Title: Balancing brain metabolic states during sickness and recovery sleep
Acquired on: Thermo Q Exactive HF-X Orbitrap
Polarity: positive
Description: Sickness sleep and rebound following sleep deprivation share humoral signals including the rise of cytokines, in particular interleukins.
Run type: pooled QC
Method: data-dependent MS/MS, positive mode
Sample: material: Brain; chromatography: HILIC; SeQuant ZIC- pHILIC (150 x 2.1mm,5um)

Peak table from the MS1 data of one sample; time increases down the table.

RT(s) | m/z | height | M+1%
77 | 876.5584 | 4.3e5 | 44
77 | 290.1888 | 3.9e5 | 49
78 | 548.3340 | 1.9e6 | 33
78 | 532.3392 | 8.5e5 | 29
78 | 604.3601 | 3.7e5 | -
79 | 272.2216 | 6.6e6 | 14
79 | 317.2795 | 1.6e6 | 15
79 | 293.1905 | 1.6e6 | 34
79 | 504.3079 | 7.8e5 | 27
79 | 416.2268 | 6.7e5 | -
79 | 546.3183 | 5.6e5 | 27
79 | 530.3235 | 5.5e5 | 39
79 | 344.3154 | 4.1e5 | -
79 | 644.3916 | 3.4e5 | -
79 | 316.2842 | 3.2e5 | -
79 | 546.3544 | 3.2e5 | -
80 | 520.3029 | 8.7e5 | 32
80 | 562.3497 | 7.6e5 | 31
80 | 623.5027 | 5.3e5 | -
80 | 560.3340 | 4.6e5 | -
81 | 776.5581 | 4.0e6 | 48
81 | 774.5420 | 3.0e6 | 52
81 | 750.5432 | 3.0e6 | 47
81 | 752.5585 | 2.4e6 | 46
81 | 744.5526 | 1.4e6 | 53
81 | 718.5365 | 7.9e5 | 45
81 | 780.5888 | 3.5e5 | -
81 | 340.2922 | 3.4e5 | -
82 | 79.3836 | 7.0e6 | -
82 | 768.5528 | 6.4e6 | 45
82 | 740.5217 | 2.1e6 | 52
82 | 82.4983 | 2.0e6 | -
82 | 724.5266 | 1.7e6 | 42
82 | 708.5104 | 1.7e6 | 39
82 | 728.5575 | 1.7e6 | 49
82 | 702.5423 | 9.4e5 | 41
82 | 82.6098 | 8.5e5 | -
82 | 82.6106 | 5.2e5 | -
83 | 663.4527 | 5.4e6 | 42
83 | 758.4938 | 3.8e6 | 46
83 | 363.1907 | 3.0e6 | 22
83 | 790.5371 | 2.5e6 | 40
83 | 436.3416 | 2.0e6 | 32
83 | 621.3095 | 1.7e6 | 48
83 | 141.0657 | 1.3e6 | -
83 | 82.4991 | 1.3e6 | -
83 | 178.8680 | 9.6e5 | -
83 | 576.3306 | 9.3e5 | -
83 | 666.3678 | 8.6e5 | -
83 | 357.2142 | 8.2e5 | -
83 | 715.5014 | 7.9e5 | -
83 | 185.6226 | 6.2e5 | -
83 | 710.3938 | 5.8e5 | -
83 | 79.6067 | 5.7e5 | -
83 | 641.3781 | 5.3e5 | -
83 | 607.5651 | 5.2e5 | -
83 | 70.8102 | 5.1e5 | -
83 | 185.6252 | 4.9e5 | -
83 | 774.4880 | 4.0e5 | -
83 | 119.0854 | 7.0e6 | -
83 | 585.3162 | 6.0e6 | 35
83 | 702.2125 | 5.5e6 | 64
83 | 355.0693 | 5.5e6 | 26
83 | 79.3845 | 5.4e6 | -
83 | 79.4952 | 3.9e6 | -
83 | 107.0490 | 3.5e6 | -
83 | 776.2310 | 3.3e6 | 61
83 | 445.1193 | 3.1e6 | 35
83 | 178.6147 | 2.6e6 | -
83 | 79.4959 | 2.4e6 | -
83 | 178.6173 | 2.3e6 | -
83 | 712.4523 | 2.0e6 | 45
83 | 463.1296 | 1.4e6 | 31
83 | 429.0882 | 1.4e6 | -
83 | 455.1804 | 1.3e6 | -
83 | 178.8656 | 1.2e6 | -
83 | 548.3000 | 1.0e6 | -
83 | 657.3740 | 9.6e5 | -
83 | 638.3354 | 8.9e5 | -
83 | 503.1071 | 4.6e5 | -
84 | 628.1940 | 7.0e6 | 49
84 | 554.1751 | 4.6e6 | 43
84 | 490.4011 | 3.0e6 | 31
84 | 259.1689 | 2.5e6 | 23
84 | 531.2735 | 2.2e6 | 39
84 | 480.1566 | 1.9e6 | -
84 | 680.4793 | 1.7e6 | -
84 | 850.2494 | 1.4e6 | -
84 | 389.1111 | 1.3e6 | -
84 | 582.2063 | 1.2e6 | -
84 | 851.2503 | 1.2e6 | 64
84 | 746.4574 | 1.1e6 | -
84 | 508.1879 | 9.1e5 | -
84 | 610.1832 | 7.7e5 | -
84 | 769.6701 | 7.4e5 | -
84 | 219.1738 | 6.6e5 | -
84 | 441.7873 | 6.6e5 | -
84 | 299.0788 | 6.2e5 | -
84 | 279.2315 | 5.6e5 | -
84 | 610.3346 | 5.5e5 | -
84 | 581.2420 | 5.2e5 | -
84 | 300.0609 | 4.6e5 | -
84 | 219.1699 | 4.4e5 | -
85 | 496.3754 | 6.6e6 | -
85 | 297.0819 | 5.7e6 | -
85 | 770.6664 | 2.8e6 | 51
85 | 322.0772 | 2.1e6 | -
85 | 440.4090 | 1.9e6 | -
85 | 536.1646 | 1.8e6 | 48
85 | 190.0712 | 1.5e6 | -
85 | 248.0587 | 1.2e6 | -
85 | 468.4401 | 1.2e6 | -
85 | 384.7714 | 1.1e6 | -
85 | 597.5559 | 1.1e6 | -
85 | 458.4195 | 9.4e5 | -
85 | 590.4253 | 7.7e5 | -
85 | 920.5912 | 6.7e5 | -
85 | 163.1116 | 6.1e5 | -
85 | 434.1687 | 6.1e5 | -
85 | 526.3607 | 4.7e5 | -
86 | 199.0364 | 7.1e6 | -
86 | 391.2835 | 3.6e6 | 25
86 | 620.4359 | 2.3e6 | -
86 | 299.0613 | 2.0e6 | -
86 | 225.0427 | 1.5e6 | -
86 | 735.3973 | 1.3e6 | -
86 | 225.0601 | 1.1e6 | -
86 | 281.0508 | 1.1e6 | -
86 | 357.0665 | 1.1e6 | -
86 | 430.3883 | 8.3e5 | -
86 | 205.1221 | 8.0e5 | -
86 | 599.3896 | 7.5e5 | -
86 | 601.3114 | 7.3e5 | -
86 | 339.3447 | 5.0e5 | -
86 | 250.0381 | 4.5e5 | -
86 | 809.5877 | 6.1e6 | -
86 | 742.6351 | 2.6e6 | -
86 | 224.0629 | 1.4e6 | -
86 | 420.2524 | 1.2e6 | -
86 | 747.6076 | 1.2e6 | -
86 | 468.3441 | 1.1e6 | -
86 | 546.3993 | 9.9e5 | -
86 | 577.4128 | 9.0e5 | -
86 | 468.3889 | 8.9e5 | -
86 | 665.4612 | 7.6e5 | -
86 | 678.4769 | 7.6e5 | -
86 | 634.4515 | 6.7e5 | -
87 | 399.2501 | 4.4e6 | 24
87 | 833.5868 | 3.2e6 | -
87 | 497.3788 | 1.8e6 | -
87 | 488.3573 | 1.6e6 | 36
87 | 84.6200 | 1.0e6 | -
87 | 221.1169 | 8.1e5 | -
87 | 502.3730 | 7.3e5 | -
87 | 424.3624 | 6.9e5 | -
87 | 709.4915 | 6.4e5 | -
88 | 120.0887 | 7.2e6 | -
88 | 355.2836 | 6.8e6 | 20
88 | 377.3447 | 5.2e6 | -
88 | 84.5077 | 4.7e6 | -
88 | 325.1389 | 4.7e6 | 27
88 | 331.2837 | 2.2e6 | -
88 | 444.3311 | 1.7e6 | -
88 | 397.2710 | 1.6e6 | -
88 | 854.5675 | 1.2e6 | -
88 | 415.3408 | 1.1e6 | -
88 | 774.5994 | 9.8e5 | -
88 | 150.0266 | 9.1e5 | -
88 | 571.4277 | 8.3e5 | -
88 | 621.4394 | 7.0e5 | -
88 | 224.0666 | 6.7e5 | -
88 | 195.1226 | 6.1e5 | -
88 | 112.8280 | 4.8e5 | -
89 | 343.3313 | 6.2e6 | 24
89 | 454.2906 | 5.5e6 | 26
89 | 418.3520 | 4.0e6 | 27
89 | 312.3256 | 3.9e6 | 27
89 | 98.9841 | 3.3e6 | -
89 | 576.4098 | 2.7e6 | -
89 | 418.2196 | 2.2e6 | -
89 | 532.3836 | 2.1e6 | 34
89 | 746.6047 | 2.1e6 | -
89 | 209.1534 | 1.7e6 | -
89 | 84.6192 | 1.7e6 | -
89 | 444.4405 | 1.2e6 | -
89 | 344.2214 | 1.1e6 | -
89 | 129.0545 | 1.1e6 | -
89 | 86.9504 | 1.0e6 | -
89 | 804.5520 | 9.0e5 | 67
89 | 375.3098 | 8.5e5 | -
89 | 89.6171 | 7.7e5 | -
89 | 190.3970 | 7.2e5 | -
89 | 133.1010 | 6.6e5 | -
89 | 278.2114 | 6.6e5 | -
89 | 191.1428 | 6.5e5 | -
89 | 89.6179 | 6.4e5 | -
89 | 453.2583 | 5.6e5 | -
90 | 295.1170 | 3.4e6 | -
90 | 397.2003 | 3.4e6 | -
90 | 338.3411 | 2.7e6 | -
90 | 133.0644 | 2.4e6 | -
90 | 281.2473 | 2.1e6 | -
90 | 345.2742 | 2.0e6 | -
90 | 780.5523 | 1.6e6 | 55
90 | 746.5680 | 1.5e6 | -
90 | 373.2943 | 1.5e6 | -
90 | 253.2522 | 1.4e6 | -
90 | 312.2527 | 1.4e6 | -
90 | 708.4880 | 1.3e6 | -
90 | 390.3321 | 1.2e6 | -
90 | 512.4146 | 1.0e6 | -
90 | 119.0748 | 1.0e6 | -
90 | 719.4230 | 8.3e5 | -
90 | 140.0106 | 7.8e5 | -
90 | 271.2818 | 7.6e5 | -
90 | 878.5684 | 7.4e5 | -
90 | 188.1280 | 6.7e5 | -
90 | 195.6408 | 4.8e5 | -
90 | 267.2677 | 6.1e6 | 17
90 | 381.2969 | 6.1e6 | 22
90 | 832.5837 | 5.8e6 | -
90 | 301.3209 | 5.4e6 | -
90 | 105.0698 | 4.2e6 | -
90 | 103.8022 | 3.7e6 | -
90 | 489.3034 | 3.3e6 | 23
90 | 84.5085 | 3.1e6 | -
90 | 390.3206 | 2.8e6 | -
90 | 313.2732 | 2.5e6 | -
90 | 184.0732 | 2.4e6 | -
90 | 71.3231 | 2.3e6 | -
90 | 71.3237 | 1.9e6 | -
90 | 381.2013 | 1.8e6 | -
90 | 357.2992 | 1.8e6 | -
90 | 460.2865 | 1.7e6 | -
90 | 103.0541 | 1.6e6 | -
90 | 379.2835 | 1.6e6 | -
90 | 570.2812 | 1.4e6 | -
90 | 190.1437 | 1.4e6 | -
90 | 190.1464 | 1.4e6 | -
90 | 263.2365 | 1.3e6 | -
90 | 104.0519 | 1.2e6 | -
90 | 441.2074 | 1.2e6 | -
90 | 326.3049 | 1.1e6 | -
90 | 119.0961 | 1.0e6 | -
90 | 396.3099 | 1.0e6 | -
90 | 104.0530 | 9.8e5 | -
90 | 141.8936 | 8.4e5 | -
90 | 190.3948 | 8.0e5 | -
90 | 157.1010 | 7.2e5 | -
90 | 86.9512 | 6.7e5 | -
90 | 814.6309 | 6.4e5 | -
90 | 450.3784 | 5.9e5 | -
91 | 103.8011 | 4.7e6 | -
91 | 118.0650 | 2.9e6 | -
91 | 109.1011 | 2.6e6 | -
91 | 642.6018 | 2.5e6 | 59
91 | 846.4406 | 2.3e6 | 41
91 | 431.3838 | 2.1e6 | -
91 | 236.1125 | 2.1e6 | -
91 | 108.0589 | 1.7e6 | -
91 | 299.2575 | 1.4e6 | -
91 | 115.0541 | 1.0e6 | -
91 | 142.1226 | 8.6e5 | -
91 | 212.2006 | 8.6e5 | -
91 | 115.3164 | 7.8e5 | -
91 | 453.1671 | 7.1e5 | -
91 | 87.0619 | 4.6e5 | -
92 | 284.2546 | 7.0e6 | 13
92 | 299.2768 | 5.1e6 | -
92 | 415.1944 | 3.3e6 | -
92 | 133.0647 | 2.9e6 | -
92 | 415.1420 | 2.3e6 | 35
92 | 415.2768 | 2.1e6 | 31
92 | 108.0577 | 2.1e6 | -
92 | 115.0668 | 1.9e6 | -
92 | 527.3108 | 1.9e6 | -
92 | 415.1913 | 1.6e6 | -
92 | 698.4981 | 1.5e6 | 60
92 | 263.1273 | 1.3e6 | -
92 | 83.0490 | 8.9e5 | -
92 | 714.6035 | 8.5e5 | -
92 | 404.2060 | 8.5e5 | -
92 | 141.8952 | 7.7e5 | -
92 | 485.2688 | 7.1e5 | -
92 | 393.2509 | 6.0e5 | -
92 | 173.0807 | 4.6e5 | -
93 | 284.3317 | 6.8e6 | 20
93 | 270.2787 | 3.3e6 | -
93 | 296.2579 | 2.5e6 | -
93 | 706.5369 | 2.4e6 | 58
93 | 285.6931 | 2.3e6 | -
93 | 282.9061 | 2.0e6 | -
93 | 316.2841 | 2.0e6 | -
93 | 348.3101 | 1.9e6 | -
93 | 284.3224 | 1.7e6 | -
93 | 298.3101 | 1.7e6 | -
93 | 398.2040 | 1.5e6 | -
93 | 302.3240 | 1.5e6 | -
93 | 104.0619 | 1.4e6 | -
93 | 284.2653 | 1.3e6 | -
93 | 284.3186 | 1.3e6 | -
93 | 111.0439 | 1.1e6 | -
93 | 432.1642 | 1.1e6 | -
93 | 115.0752 | 9.8e5 | -
93 | 81.0698 | 9.7e5 | -
93 | 242.2475 | 9.2e5 | -
93 | 743.6388 | 9.1e5 | -
93 | 417.6818 | 7.8e5 | -
93 | 488.3940 | 7.4e5 | -
93 | 299.1483 | 7.3e5 | -
93 | 277.1066 | 7.1e5 | -
93 | 85.0283 | 7.0e5 | -
93 | 108.3086 | 6.8e5 | -
93 | 731.6055 | 5.4e6 | 47
93 | 284.3063 | 4.6e6 | -
93 | 300.2893 | 1.9e6 | -
93 | 95.0854 | 1.8e6 | -
93 | 387.1797 | 1.6e6 | -
93 | 361.3419 | 1.6e6 | -
93 | 415.2321 | 1.5e6 | -
93 | 265.2522 | 1.4e6 | -
93 | 159.0650 | 1.2e6 | -
93 | 99.0439 | 7.8e5 | -
93 | 314.2683 | 6.8e5 | -
93 | 72.0438 | 6.7e5 | -
93 | 317.2147 | 6.3e5 | -
94 | 375.3210 | 3.3e6 | -
94 | 115.0655 | 2.4e6 | -
94 | 486.2647 | 2.3e6 | 35
94 | 345.3470 | 1.7e6 | -
94 | 432.2200 | 1.4e6 | -
94 | 511.5184 | 1.4e6 | -
94 | 243.6843 | 1.2e6 | -
94 | 327.3275 | 1.1e6 | -
94 | 132.0807 | 8.2e5 | -
94 | 163.0751 | 8.0e5 | -
94 | 111.0915 | 7.6e5 | -
94 | 151.1116 | 5.5e5 | -
95 | 226.1799 | 3.9e6 | -
95 | 270.2425 | 1.8e6 | -
95 | 117.0697 | 1.7e6 | -
95 | 703.5737 | 1.2e6 | 52
95 | 339.3443 | 8.2e5 | -
96 | 729.5893 | 5.6e6 | 43
96 | 316.2114 | 3.4e6 | -
96 | 297.2897 | 3.1e6 | -
96 | 228.2319 | 2.1e6 | -
96 | 565.5658 | 1.6e6 | -
96 | 285.3076 | 1.6e6 | -
96 | 484.2299 | 1.4e6 | -
96 | 153.0909 | 1.3e6 | -
96 | 80.0494 | 1.1e6 | -
96 | 460.3472 | 1.0e6 | -
96 | 123.1167 | 9.3e5 | -
96 | 157.1334 | 8.7e5 | -
96 | 121.1011 | 8.6e5 | -
96 | 163.1328 | 7.9e5 | -
96 | 115.3175 | 7.3e5 | -
96 | 147.0650 | 7.2e5 | -
96 | 225.1482 | 7.0e5 | -
96 | 358.2006 | 6.6e5 | -
96 | 608.3912 | 6.5e5 | -
96 | 377.3374 | 6.0e5 | -
96 | 170.1538 | 4.8e5 | -
96 | 228.1956 | 6.2e6 | 17
96 | 250.1799 | 2.9e6 | -
96 | 463.2777 | 1.6e6 | -
96 | 254.2475 | 1.3e6 | -
96 | 594.3758 | 1.2e6 | -
96 | 387.1924 | 1.1e6 | -
96 | 466.3287 | 1.1e6 | -
96 | 95.0490 | 1.0e6 | -
96 | 622.4069 | 1.0e6 | -
96 | 149.0596 | 8.5e5 | -
96 | 332.2789 | 6.7e5 | -
96 | 318.1906 | 6.1e5 | -
96 | 733.6121 | 6.1e5 | -
96 | 480.1564 | 5.3e5 | -
96 | 518.2739 | 5.0e5 | -
97 | 243.1826 | 3.8e6 | -
97 | 244.1905 | 1.9e6 | -
97 | 214.1799 | 1.7e6 | -
97 | 292.1750 | 1.3e6 | -
97 | 242.2111 | 1.2e6 | -
97 | 276.2320 | 1.1e6 | -
97 | 226.2162 | 9.7e5 | -
97 | 650.4377 | 8.5e5 | -
97 | 854.5678 | 7.5e5 | -
97 | 473.2640 | 7.2e5 | -
97 | 127.1116 | 5.6e5 | -
98 | 268.1903 | 5.2e6 | 18
98 | 464.3131 | 2.3e6 | -
98 | 188.1643 | 2.0e6 | -
98 | 200.2007 | 1.9e6 | -
98 | 220.1461 | 1.4e6 | -
98 | 280.2633 | 1.1e6 | -
98 | 210.1253 | 1.0e6 | -
98 | 541.5567 | 9.1e5 | -
98 | 415.3413 | 8.8e5 | -
98 | 111.0803 | 8.0e5 | -
